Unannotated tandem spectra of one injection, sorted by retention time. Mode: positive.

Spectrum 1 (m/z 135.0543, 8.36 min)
106.068(30) | 107.058(27) | 119.057(34) | 120.080(28) |
121.089(100) | 122.086(28)

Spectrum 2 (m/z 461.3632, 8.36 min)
100.993(37) | 181.053(36) | 193.087(36) | 273.135(55) |
299.047(36) | 383.314(53) | 443.353(48) | 459.302(78) |
459.343(100) | 461.358(92)

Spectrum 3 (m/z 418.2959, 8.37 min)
123.080(62) | 179.106(33) | 191.103(35) | 222.017(36) |
260.082(37) | 264.055(35) | 295.192(66) | 331.207(75) |
333.161(35) | 418.291(100)

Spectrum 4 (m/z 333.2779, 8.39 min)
124.087(91) | 124.993(82) | 134.038(77) | 145.063(80) |
147.032(87) | 260.150(79) | 274.143(87) | 280.753(79) |
293.146(91) | 315.241(100)

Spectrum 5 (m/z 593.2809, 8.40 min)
291.231(7) | 295.191(6) | 349.274(4) | 533.257(7) |
534.260(6) | 565.281(4) | 590.247(7) | 591.247(6) |
591.349(4) | 593.277(100)

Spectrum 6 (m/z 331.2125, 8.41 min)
107.087(43) | 109.061(51) | 115.059(44) | 117.031(49) |
121.090(72) | 201.122(43) | 227.058(44) | 271.143(49) |
320.105(58) | 331.215(100)

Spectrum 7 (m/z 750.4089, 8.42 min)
328.297(27) | 359.280(26) | 363.172(30) | 391.325(23) |
436.327(26) | 507.325(24) | 709.382(100) | 710.370(33) |
711.377(95) | 711.440(28)

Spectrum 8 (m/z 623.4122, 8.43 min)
157.099(22) | 207.171(22) | 235.129(22) | 521.225(22) |
561.368(29) | 565.368(52) | 591.286(25) | 605.265(27) |
621.411(46) | 623.404(100)

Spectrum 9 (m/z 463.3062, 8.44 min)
135.118(82) | 145.977(59) | 187.104(52) | 195.133(58) |
239.107(47) | 242.964(52) | 443.350(78) | 461.327(100) |
461.347(71) | 461.357(56)

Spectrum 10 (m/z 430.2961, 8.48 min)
187.113(30) | 189.089(35) | 220.147(28) | 223.202(25) |
279.162(27) | 318.173(49) | 398.241(30) | 427.316(28) |
428.341(35) | 430.298(100)

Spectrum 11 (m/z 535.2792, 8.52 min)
123.041(61) | 195.105(82) | 260.185(59) | 264.123(77) |
267.123(91) | 472.289(58) | 507.278(74) | 533.248(100) |
533.342(62) | 533.384(78)

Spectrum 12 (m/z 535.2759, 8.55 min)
239.061(11) | 443.322(11) | 506.223(11) | 507.283(17) |
515.357(10) | 517.021(11) | 532.665(11) | 533.373(26) |
533.519(10) | 535.270(100)

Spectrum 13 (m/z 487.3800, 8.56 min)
134.938(30) | 139.035(38) | 315.809(32) | 357.956(33) |
372.927(32) | 375.227(32) | 419.166(40) | 467.246(39) |
485.381(73) | 487.382(100)

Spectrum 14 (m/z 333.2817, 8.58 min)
85.109(69) | 109.100(59) | 119.085(53) | 122.103(65) |
159.115(56) | 175.090(59) | 185.129(58) | 208.079(62) |
289.159(60) | 331.203(100)

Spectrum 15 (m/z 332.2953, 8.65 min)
50.007(76) | 91.054(80) | 123.084(78) | 149.006(84) |
160.056(88) | 163.087(100) | 220.112(84) | 221.120(100) |
252.221(82) | 317.138(88)

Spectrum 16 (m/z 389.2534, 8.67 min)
121.098(22) | 149.023(32) | 180.120(27) | 197.109(25) |
209.066(23) | 275.166(25) | 277.110(28) | 315.085(27) |
331.188(27) | 389.249(100)

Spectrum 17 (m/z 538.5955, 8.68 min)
123.040(28) | 183.094(25) | 197.078(29) | 205.036(27) |
349.207(27) | 457.289(26) | 473.159(26) | 536.586(54) |
536.604(54) | 538.589(100)

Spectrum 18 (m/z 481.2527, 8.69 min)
123.075(26) | 177.167(32) | 198.997(28) | 227.120(28) |
254.290(34) | 264.139(37) | 264.232(30) | 405.747(31) |
425.184(34) | 481.248(100)

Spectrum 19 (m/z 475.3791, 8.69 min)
153.059(21) | 192.042(21) | 321.241(22) | 337.721(23) |
347.145(25) | 403.194(30) | 473.206(25) | 473.330(25) |
473.399(100) | 475.380(61)

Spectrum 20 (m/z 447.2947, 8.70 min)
109.098(36) | 137.097(32) | 177.114(30) | 179.909(32) |
308.192(34) | 355.396(36) | 444.362(76) | 445.325(50) |
445.359(43) | 447.293(100)

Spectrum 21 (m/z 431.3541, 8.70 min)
125.090(35) | 147.042(40) | 173.079(33) | 209.134(36) |
214.922(44) | 331.198(34) | 371.290(43) | 429.274(40) |
429.345(35) | 431.348(100)

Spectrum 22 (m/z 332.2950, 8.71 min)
110.100(80) | 133.067(78) | 161.060(78) | 168.093(100) |
196.071(75) | 213.148(69) | 228.138(71) | 235.129(86) |
260.239(83) | 262.114(97)

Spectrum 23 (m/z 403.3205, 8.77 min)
95.082(80) | 109.065(100) | 163.092(98) | 244.178(85) |
248.197(80) | 329.241(85) | 331.230(85) | 343.152(85) |
343.255(81) | 345.246(78)

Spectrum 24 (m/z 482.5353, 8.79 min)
99.080(18) | 244.897(18) | 270.304(17) | 287.128(18) |
323.095(19) | 371.211(19) | 464.517(56) | 480.276(32) |
480.506(23) | 482.528(100)

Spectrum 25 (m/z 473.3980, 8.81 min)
172.113(37) | 305.099(30) | 361.158(85) | 401.226(32) |
416.361(26) | 417.219(57) | 417.261(28) | 418.218(28) |
471.322(57) | 473.402(100)

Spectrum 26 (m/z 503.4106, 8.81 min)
113.063(36) | 167.145(38) | 303.226(34) | 333.281(43) |
359.283(35) | 449.243(34) | 457.281(45) | 501.308(45) |
501.388(100) | 501.443(38)

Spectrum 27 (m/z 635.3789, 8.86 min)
226.950(70) | 233.084(38) | 250.170(36) | 251.092(74) |
281.140(25) | 325.160(34) | 525.277(30) | 632.554(29) |
633.471(29) | 635.379(100)

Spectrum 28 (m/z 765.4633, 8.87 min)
119.013(47) | 157.106(53) | 158.967(44) | 226.952(66) |
251.087(44) | 273.899(47) | 288.923(45) | 315.148(48) |
324.108(46) | 765.453(100)

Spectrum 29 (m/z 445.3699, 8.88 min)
95.088(6) | 143.111(7) | 207.170(7) | 275.136(7) |
319.197(6) | 394.785(7) | 418.368(6) | 443.294(8) |
443.351(13) | 445.364(100)

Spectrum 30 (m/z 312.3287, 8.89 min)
109.102(35) | 133.102(25) | 149.139(31) | 186.090(22) |
195.102(23) | 215.173(33) | 219.173(27) | 265.113(30) |
309.206(23) | 312.326(100)

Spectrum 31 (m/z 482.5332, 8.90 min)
123.126(7) | 230.246(17) | 254.285(24) | 258.276(10) |
259.281(9) | 282.309(13) | 319.104(8) | 464.519(10) |
480.510(11) | 482.528(100)

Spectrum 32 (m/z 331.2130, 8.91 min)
105.070(98) | 152.078(100) | 168.856(69) | 218.867(81) |
257.275(79) | 265.107(88) | 267.136(100) | 269.830(96) |
311.302(63) | 329.216(73)

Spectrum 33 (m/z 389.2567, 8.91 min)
99.044(77) | 149.025(83) | 191.064(66) | 239.043(66) |
244.004(72) | 262.182(69) | 263.140(69) | 347.197(74) |
387.233(100) | 387.280(78)

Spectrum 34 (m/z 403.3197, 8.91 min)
123.126(87) | 133.980(71) | 134.996(65) | 139.078(85) |
141.063(100) | 215.180(78) | 331.214(66) | 373.135(75) |
375.175(66) | 387.216(66)

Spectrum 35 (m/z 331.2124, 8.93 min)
99.033(38) | 114.967(47) | 134.105(22) | 163.092(36) |
225.154(38) | 267.159(29) | 268.204(31) | 284.151(37) |
289.108(28) | 331.210(100)

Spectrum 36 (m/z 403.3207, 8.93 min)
200.152(81) | 233.220(73) | 249.113(81) | 249.198(85) |
285.115(98) | 305.257(89) | 328.025(84) | 360.264(76) |
401.260(100) | 401.302(79)

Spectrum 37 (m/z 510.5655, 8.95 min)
254.284(8) | 258.276(4) | 282.316(9) | 286.311(6) |
287.313(3) | 341.172(3) | 492.552(10) | 493.552(6) |
508.547(5) | 510.562(100)

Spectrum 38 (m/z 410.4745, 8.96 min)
135.081(23) | 135.116(46) | 137.132(22) | 180.189(27) |
189.087(25) | 263.121(24) | 295.150(41) | 310.201(22) |
317.797(30) | 410.472(100)

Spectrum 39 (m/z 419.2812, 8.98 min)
77.020(29) | 137.062(33) | 179.119(30) | 193.084(30) |
248.103(35) | 276.140(31) | 319.214(29) | 348.181(29) |
403.249(30) | 419.278(100)

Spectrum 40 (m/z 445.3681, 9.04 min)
189.040(20) | 192.144(20) | 200.927(24) | 248.982(19) |
275.189(19) | 283.237(23) | 443.317(25) | 443.338(28) |
443.344(29) | 445.369(100)

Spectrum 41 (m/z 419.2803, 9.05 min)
97.064(21) | 119.085(22) | 142.101(25) | 193.081(36) |
358.186(23) | 401.242(21) | 417.181(27) | 417.260(32) |
417.362(31) | 419.279(100)

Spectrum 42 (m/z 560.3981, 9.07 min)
123.047(18) | 197.080(22) | 252.125(18) | 305.181(19) |
446.254(31) | 500.372(22) | 557.430(40) | 558.374(32) |
558.421(17) | 560.392(100)

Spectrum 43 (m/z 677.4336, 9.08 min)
123.080(19) | 279.158(23) | 383.724(19) | 476.350(19) |
618.399(19) | 674.482(20) | 674.543(21) | 675.369(22) |
675.467(30) | 677.425(100)

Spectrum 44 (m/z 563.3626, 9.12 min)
179.073(28) | 197.081(72) | 236.127(24) | 391.207(22) |
448.267(36) | 451.233(23) | 500.369(36) | 560.394(81) |
561.394(68) | 563.358(100)

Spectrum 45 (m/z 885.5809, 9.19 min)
413.266(37) | 414.271(18) | 415.353(8) | 416.388(5) |
438.506(10) | 439.508(7) | 477.322(11) | 495.300(100) |
496.305(36) | 883.621(5)

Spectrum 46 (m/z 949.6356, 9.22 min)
226.951(33) | 244.162(25) | 413.262(37) | 477.320(100) |
478.323(30) | 482.531(61) | 513.416(30) | 558.375(36) |
561.401(29) | 645.514(27)

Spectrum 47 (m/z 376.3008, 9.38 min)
125.092(100) | 132.077(76) | 138.070(85) | 150.110(80) |
157.123(100) | 189.148(76) | 198.154(87) | 216.157(91) |
315.190(78) | 332.263(84)

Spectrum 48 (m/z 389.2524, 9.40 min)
109.102(11) | 203.108(10) | 209.074(10) | 251.127(10) |
253.115(11) | 289.178(15) | 289.216(10) | 371.176(10) |
387.241(15) | 389.249(100)

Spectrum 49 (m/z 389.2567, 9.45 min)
101.059(10) | 124.042(13) | 179.114(13) | 225.040(11) |
266.109(13) | 315.170(11) | 331.191(16) | 387.234(21) |
387.282(17) | 389.253(100)

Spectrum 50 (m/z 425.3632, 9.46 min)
111.085(24) | 121.104(23) | 173.098(17) | 219.067(18) |
228.069(18) | 252.271(18) | 277.209(20) | 291.203(19) |
423.275(19) | 425.361(100)

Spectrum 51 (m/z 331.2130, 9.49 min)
116.055(72) | 127.077(84) | 133.102(64) | 136.108(76) |
177.164(94) | 179.026(100) | 217.078(88) | 240.263(86) |
270.222(70) | 329.203(80)

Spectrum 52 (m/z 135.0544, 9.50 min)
83.933(31) | 91.054(25) | 106.064(23) | 116.034(26) |
120.083(22) | 121.088(100) | 122.082(27)

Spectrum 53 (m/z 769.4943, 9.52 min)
226.953(80) | 362.931(44) | 395.993(21) | 431.274(22) |
480.529(26) | 653.458(25) | 713.474(20) | 767.481(26) |
767.636(27) | 769.487(100)

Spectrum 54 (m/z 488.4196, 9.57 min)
123.045(24) | 375.310(21) | 389.337(36) | 401.327(27) |
429.305(27) | 471.331(22) | 485.405(28) | 486.405(30) |
486.501(23) | 488.414(100)

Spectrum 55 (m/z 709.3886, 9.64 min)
165.103(49) | 181.088(39) | 447.232(42) | 466.535(95) |
467.535(65) | 706.791(40) | 707.172(47) | 707.414(87) |
707.474(100) | 709.387(50)

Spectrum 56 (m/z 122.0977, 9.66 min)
106.066(100) | 106.107(48) | 107.070(58) | 108.066(42) |
108.080(66) | 118.981(55) | 120.080(61)

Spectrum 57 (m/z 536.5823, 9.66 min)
286.305(10) | 475.378(10) | 492.550(18) | 495.256(22) |
495.313(9) | 533.343(11) | 533.452(9) | 534.324(15) |
534.554(12) | 536.575(100)

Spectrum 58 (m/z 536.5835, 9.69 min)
46.953(11) | 143.106(10) | 282.317(31) | 304.742(11) |
492.547(49) | 493.557(19) | 495.265(11) | 533.351(13) |
534.440(11) | 536.577(100)

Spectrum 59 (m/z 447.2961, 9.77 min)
149.091(7) | 158.966(8) | 174.944(9) | 309.178(7) |
353.220(7) | 399.237(12) | 399.278(8) | 445.284(10) |
445.349(14) | 447.293(100)

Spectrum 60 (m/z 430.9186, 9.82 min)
121.107(20) | 158.961(100) | 176.968(19) | 204.102(19) |
226.944(29) | 227.949(27) | 376.340(19) | 428.413(18) |
429.269(26) | 429.333(30)

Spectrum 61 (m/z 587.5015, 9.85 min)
431.349(20) | 501.411(19) | 519.366(55) | 520.364(40) |
529.456(18) | 531.319(22) | 569.496(21) | 583.886(21) |
584.893(27) | 585.485(100)

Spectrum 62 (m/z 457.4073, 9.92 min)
110.106(23) | 153.090(21) | 158.105(24) | 165.093(24) |
191.196(21) | 315.194(24) | 319.126(22) | 346.289(21) |
455.321(32) | 457.401(100)

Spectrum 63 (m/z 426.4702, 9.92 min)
123.044(24) | 139.047(25) | 198.217(30) | 226.250(43) |
289.037(22) | 297.338(23) | 308.261(24) | 311.144(23) |
357.214(37) | 426.464(100)

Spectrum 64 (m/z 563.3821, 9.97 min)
158.964(29) | 226.952(46) | 560.491(14) | 560.503(14) |
561.330(21) | 561.368(14) | 561.445(17) | 561.457(18) |
561.492(13) | 563.378(100)

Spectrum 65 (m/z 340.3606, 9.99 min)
95.084(19) | 116.109(32) | 123.075(17) | 142.124(18) |
147.021(19) | 180.181(20) | 185.111(19) | 222.189(16) |
240.244(22) | 340.359(100)

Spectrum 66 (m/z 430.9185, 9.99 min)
152.144(13) | 158.965(38) | 226.951(100) | 274.271(13) |
291.112(12) | 317.174(12) | 332.235(12) | 429.285(26) |
429.330(23) | 429.368(17)

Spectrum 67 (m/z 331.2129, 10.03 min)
97.070(17) | 123.081(11) | 163.038(9) | 171.111(9) |
186.126(9) | 240.905(14) | 241.276(8) | 272.159(10) |
275.136(9) | 331.210(100)

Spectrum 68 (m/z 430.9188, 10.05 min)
109.102(24) | 150.140(27) | 158.963(100) | 165.091(24) |
254.184(25) | 270.134(25) | 277.110(25) | 360.284(24) |
371.252(35) | 429.338(24)

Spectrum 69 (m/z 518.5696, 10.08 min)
109.106(13) | 251.123(19) | 447.306(13) | 457.397(14) |
515.392(13) | 515.445(32) | 515.538(17) | 516.444(27) |
516.541(18) | 518.566(100)

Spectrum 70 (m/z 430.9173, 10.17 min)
90.979(26) | 91.991(16) | 158.966(100) | 249.189(26) |
291.197(18) | 312.741(17) | 321.234(16) | 371.212(15) |
373.233(16) | 429.283(16)

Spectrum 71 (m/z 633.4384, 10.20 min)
158.963(49) | 226.952(100) | 294.934(14) | 362.928(13) |
494.561(14) | 563.371(15) | 631.366(13) | 631.492(25) |
631.512(18) | 633.430(84)

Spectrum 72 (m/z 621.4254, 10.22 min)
254.285(24) | 494.576(17) | 520.577(21) | 530.264(15) |
553.329(24) | 619.316(18) | 619.407(40) | 619.453(33) |
619.524(25) | 621.421(100)

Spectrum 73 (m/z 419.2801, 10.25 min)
121.103(20) | 157.088(15) | 193.086(15) | 235.124(18) |
321.208(15) | 361.183(15) | 371.254(16) | 417.252(33) |
417.298(43) | 419.275(100)

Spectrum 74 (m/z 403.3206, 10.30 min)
169.052(30) | 193.086(29) | 223.095(29) | 237.108(47) |
243.168(36) | 255.150(54) | 313.156(31) | 336.150(31) |
346.160(36) | 403.320(100)

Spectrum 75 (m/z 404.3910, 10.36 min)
177.087(43) | 185.114(44) | 203.026(46) | 207.101(47) |
235.957(45) | 319.164(44) | 331.216(62) | 341.233(44) |
345.236(46) | 402.409(100)

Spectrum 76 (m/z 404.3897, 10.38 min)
151.154(41) | 175.151(37) | 179.111(44) | 283.259(41) |
287.200(38) | 315.177(37) | 331.199(37) | 347.245(42) |
387.220(61) | 402.409(100)

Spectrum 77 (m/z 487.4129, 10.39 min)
95.954(23) | 217.078(24) | 226.950(35) | 239.154(33) |
265.062(27) | 471.336(26) | 484.452(24) | 485.357(48) |
485.393(48) | 487.411(100)

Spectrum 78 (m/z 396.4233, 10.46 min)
123.082(32) | 158.965(45) | 172.172(100) | 188.980(34) |
236.095(30) | 266.282(41) | 284.291(51) | 321.137(30) |
335.184(30) | 396.423(92)

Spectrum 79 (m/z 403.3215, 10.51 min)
123.042(100) | 198.130(52) | 263.211(61) | 289.067(48) |
319.183(56) | 331.213(75) | 345.191(83) | 361.240(53) |
387.204(48) | 401.293(78)

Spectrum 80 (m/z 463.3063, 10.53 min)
109.102(18) | 123.041(13) | 207.096(17) | 242.293(13) |
273.172(12) | 319.186(15) | 321.167(13) | 461.287(35) |
461.358(60) | 463.303(100)

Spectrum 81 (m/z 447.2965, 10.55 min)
106.950(8) | 285.169(8) | 336.059(6) | 357.243(6) |
359.287(7) | 387.254(7) | 445.275(15) | 445.333(17) |
445.363(27) | 447.296(100)

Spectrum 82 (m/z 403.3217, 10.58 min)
123.053(72) | 252.056(59) | 275.168(56) | 333.190(56) |
341.119(56) | 343.192(55) | 347.264(60) | 401.213(100) |
401.298(61) | 403.323(87)

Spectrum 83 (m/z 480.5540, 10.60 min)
123.038(7) | 123.117(7) | 228.227(9) | 254.286(9) |
310.176(7) | 436.485(9) | 477.303(7) | 477.346(8) |
478.540(8) | 480.549(100)

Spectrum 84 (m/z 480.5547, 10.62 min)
151.149(11) | 177.167(8) | 254.288(8) | 256.262(14) |
277.173(8) | 282.323(8) | 389.280(8) | 477.273(8) |
477.326(10) | 480.549(100)

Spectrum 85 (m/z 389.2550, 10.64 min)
178.991(40) | 184.973(43) | 193.078(72) | 303.160(42) |
305.169(41) | 317.196(69) | 332.192(43) | 347.197(46) |
387.233(100) | 387.330(45)

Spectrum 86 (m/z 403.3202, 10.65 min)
97.042(48) | 111.075(45) | 132.987(57) | 157.031(49) |
313.195(48) | 317.247(58) | 400.460(47) | 401.217(45) |
401.278(55) | 403.323(100)

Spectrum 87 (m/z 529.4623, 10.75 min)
163.074(62) | 221.117(52) | 226.946(52) | 437.271(41) |
459.342(43) | 515.416(52) | 526.331(40) | 527.258(42) |
527.365(48) | 527.426(100)

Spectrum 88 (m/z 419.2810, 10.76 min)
105.084(37) | 127.039(36) | 185.127(37) | 186.111(34) |
249.183(38) | 323.144(65) | 359.250(35) | 361.231(56) |
417.254(100) | 417.291(79)

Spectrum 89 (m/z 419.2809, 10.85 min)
140.075(11) | 165.091(11) | 293.129(16) | 359.261(16) |
401.308(12) | 417.168(11) | 417.245(17) | 417.300(25) |
417.363(13) | 419.275(100)

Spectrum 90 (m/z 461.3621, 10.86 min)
235.053(54) | 291.116(30) | 347.179(33) | 401.261(31) |
403.308(29) | 415.244(26) | 443.346(31) | 459.315(100) |
459.340(90) | 461.363(59)

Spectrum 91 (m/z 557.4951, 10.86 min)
251.130(18) | 471.417(22) | 497.436(24) | 499.364(22) |
554.376(20) | 554.888(39) | 555.359(23) | 555.467(24) |
555.521(23) | 557.488(100)

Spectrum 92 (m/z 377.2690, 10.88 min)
123.045(16) | 135.123(16) | 173.019(16) | 175.033(21) |
265.103(16) | 319.225(21) | 320.183(16) | 375.184(32) |
375.244(100) | 377.273(19)

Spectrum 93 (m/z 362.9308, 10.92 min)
158.963(100) | 226.952(37) | 249.186(25) | 263.127(23) |
293.138(24) | 303.194(22) | 360.259(22) | 361.162(19) |
361.233(66) | 361.273(98)

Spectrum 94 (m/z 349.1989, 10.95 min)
104.998(32) | 105.072(34) | 151.078(37) | 223.181(29) |
268.269(36) | 289.145(29) | 331.180(34) | 347.174(63) |
347.207(100) | 347.248(29)

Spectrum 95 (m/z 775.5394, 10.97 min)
226.950(18) | 285.095(22) | 494.568(51) | 496.588(21) |
578.361(17) | 771.646(28) | 773.419(24) | 773.569(21) |
773.614(19) | 775.533(100)

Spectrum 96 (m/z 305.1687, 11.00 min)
108.076(34) | 121.103(36) | 145.060(36) | 214.021(34) |
221.152(36) | 247.132(33) | 263.134(40) | 273.139(39) |
303.122(42) | 305.165(100)

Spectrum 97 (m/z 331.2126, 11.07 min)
91.056(11) | 157.088(11) | 173.050(9) | 178.850(11) |
207.124(9) | 209.111(9) | 261.123(10) | 313.162(11) |
329.197(15) | 331.208(100)

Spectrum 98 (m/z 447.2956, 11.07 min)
175.035(8) | 193.084(7) | 387.336(7) | 429.291(10) |
445.259(7) | 445.272(18) | 445.291(15) | 445.330(16) |
445.366(25) | 447.293(100)

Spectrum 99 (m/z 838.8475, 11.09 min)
226.949(100) | 231.151(23) | 362.924(76) | 391.277(21) |
430.913(85) | 431.937(22) | 470.455(29) | 494.561(43) |
498.904(35) | 601.509(22)

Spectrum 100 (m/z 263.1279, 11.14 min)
103.058(66) | 109.067(47) | 164.066(48) | 176.092(52) |
181.015(53) | 211.837(41) | 218.090(48) | 219.851(100) |
229.864(61) | 248.125(58)

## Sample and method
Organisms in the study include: Acropora, Porites
Acquired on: maXis
Setting: Malden island
Transect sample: E
Material: coral or algae tissue disc
Extract: 70% methanol
Method: maXis qTOF positive mode
Project: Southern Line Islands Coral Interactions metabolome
